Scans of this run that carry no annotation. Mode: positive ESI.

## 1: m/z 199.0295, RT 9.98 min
mz = [78.9973, 97.0077, 106.9920, 125.0026, 130.0080, 148.0186, 158.0031, 176.0136];
h = [4, 18, 41, 100, 3, 6, 47, 31];

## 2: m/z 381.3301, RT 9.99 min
mz = [95.0160, 113.0167, 129.0480, 131.0274, 145.0429, 147.0219, 347.2898, 363.3194, 365.2990, 381.3301];
h = [1, 1, 13, 2, 19, 2, 2, 6, 4, 100];

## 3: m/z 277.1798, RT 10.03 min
mz = [84.9599, 89.0599, 147.0442, 165.0549, 203.1069, 212.9466, 221.1177, 230.9569, 259.1693, 277.1839];
h = [4, 4, 72, 100, 20, 4, 51, 7, 5, 3];

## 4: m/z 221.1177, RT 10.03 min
mz = [90.9768, 147.0442, 165.0550, 174.9854, 175.1107, 198.0006, 203.1063, 221.1178];
h = [3, 100, 41, 27, 3, 13, 16, 18];

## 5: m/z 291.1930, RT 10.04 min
mz = [81.0699, 135.1169, 224.9259, 226.9236, 239.9313, 244.9344, 249.9398, 255.2879, 267.9256, 291.1939];
h = [3, 4, 19, 92, 6, 7, 15, 17, 4, 100];

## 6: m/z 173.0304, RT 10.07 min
mz = [97.0077, 99.0033, 122.0192, 132.0036, 145.0353, 150.0142, 173.0302];
h = [3, 11, 64, 22, 3, 100, 6];

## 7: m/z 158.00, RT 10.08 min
mz = [78.9972, 97.0077, 106.9921, 120.0237, 125.0026, 130.0081, 148.0186];
h = [6, 45, 38, 3, 100, 3, 6];

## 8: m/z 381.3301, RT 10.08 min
mz = [113.0168, 129.0479, 131.0272, 145.0429, 147.0224, 345.2720, 347.2880, 363.3195, 365.2992, 381.3302];
h = [1, 13, 2, 19, 1, 1, 2, 7, 3, 100];

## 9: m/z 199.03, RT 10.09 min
mz = [78.9973, 97.0077, 106.9921, 125.0027, 130.0079, 148.0186, 158.0031, 176.0136];
h = [4, 18, 40, 100, 3, 6, 47, 33];

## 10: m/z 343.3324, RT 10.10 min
mz = [81.0704, 88.0757, 95.0856, 282.2790, 326.3061, 343.3336];
h = [3, 3, 4, 100, 11, 25];

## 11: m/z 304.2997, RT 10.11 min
mz = [91.0544, 212.2376, 304.2998];
h = [46, 26, 100];

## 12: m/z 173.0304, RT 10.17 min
mz = [97.0077, 99.0033, 122.0193, 132.0036, 145.0354, 150.0143, 173.0303];
h = [2, 11, 64, 22, 3, 100, 7];

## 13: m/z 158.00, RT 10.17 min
mz = [78.9973, 97.0078, 106.9921, 120.0238, 125.0027, 130.0081, 148.0186];
h = [6, 44, 37, 3, 100, 3, 6];

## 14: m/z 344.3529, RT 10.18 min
mz = [98.0966, 100.1122, 116.1071, 130.1228, 130.1591, 142.1593, 168.1749, 186.1856, 326.3424, 344.3530];
h = [1, 12, 1, 1, 1, 15, 5, 9, 1, 100];

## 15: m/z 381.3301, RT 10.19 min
mz = [95.0160, 113.0168, 129.0480, 131.0275, 145.0430, 147.0225, 347.2883, 363.3197, 365.2981, 381.3304];
h = [1, 2, 14, 3, 19, 1, 3, 6, 4, 100];

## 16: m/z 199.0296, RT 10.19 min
mz = [78.9973, 97.0077, 106.9921, 125.0027, 130.0081, 148.0187, 158.0031, 176.0137];
h = [4, 18, 40, 100, 3, 6, 49, 33];

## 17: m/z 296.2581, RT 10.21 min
mz = [81.0701, 95.0857, 109.1013, 127.1119, 135.1169, 153.1275, 169.1226, 261.2216, 279.2318, 296.2584];
h = [28, 27, 43, 98, 37, 17, 53, 16, 100, 23];

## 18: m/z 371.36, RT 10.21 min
mz = [90.0915, 282.2791, 371.3620];
h = [25, 100, 5];

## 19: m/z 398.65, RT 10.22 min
mz = [333.1270, 339.1265, 357.1478, 358.1510, 360.1247, 361.1214, 380.3173];
h = [3, 14, 100, 19, 2, 4, 30];

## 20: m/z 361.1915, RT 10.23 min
mz = [132.0446, 148.0758, 176.1071, 198.0653, 212.0709, 317.1283, 331.1453, 332.1521, 333.1593, 361.1920];
h = [3, 10, 7, 5, 48, 12, 2, 19, 2, 100];

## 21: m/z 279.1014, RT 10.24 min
mz = [165.0700, 167.0857, 177.0701, 178.0777, 179.0858, 195.0807, 205.0632, 223.0758, 233.0600, 251.0704];
h = [2, 45, 4, 5, 7, 44, 5, 100, 22, 69];

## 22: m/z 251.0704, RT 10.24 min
mz = [167.0858, 177.0700, 178.0779, 179.0856, 195.0808, 205.0629, 222.9612, 223.0758, 233.0603, 251.0707];
h = [99, 10, 20, 15, 78, 12, 17, 100, 17, 23];

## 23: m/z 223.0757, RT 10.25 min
mz = [149.0236, 158.9721, 167.0857, 176.9808, 177.0549, 178.9717, 194.9915, 195.0811, 199.9968, 223.0765];
h = [100, 2, 8, 27, 21, 5, 6, 5, 29, 3];

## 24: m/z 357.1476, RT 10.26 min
mz = [282.2787, 296.2946, 321.2584, 357.1476];
h = [13, 70, 2, 100];

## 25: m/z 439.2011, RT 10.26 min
mz = [91.0544, 195.0477, 293.0431, 357.1477, 371.1635, 398.1736, 416.1852, 434.1952, 439.1989];
h = [4, 3, 3, 49, 3, 8, 100, 3, 10];

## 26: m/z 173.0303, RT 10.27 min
mz = [97.0077, 99.0033, 122.0193, 132.0036, 145.0354, 150.0143, 173.0303];
h = [3, 11, 62, 21, 3, 100, 6];

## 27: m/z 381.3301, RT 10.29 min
mz = [95.0160, 113.0167, 129.0480, 131.0274, 145.0430, 147.0225, 347.2891, 363.3199, 365.2985, 381.3303];
h = [1, 1, 13, 2, 18, 1, 3, 8, 4, 100];

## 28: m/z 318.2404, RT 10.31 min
mz = [97.1359, 111.1129, 118.8580, 282.3155, 318.2412];
h = [1, 1, 1, 18, 100];

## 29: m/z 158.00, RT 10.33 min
mz = [78.9973, 97.0077, 106.9921, 120.0236, 125.0027, 130.0081, 148.0186];
h = [6, 43, 36, 3, 100, 3, 7];

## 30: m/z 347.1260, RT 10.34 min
mz = [95.0856, 123.0416, 133.1015, 289.2140, 338.6977, 347.1261];
h = [3, 3, 2, 4, 2, 100];

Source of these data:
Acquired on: Q-Exactive
Run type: blank
Dataset: Pseudonitzschia Metabolomes
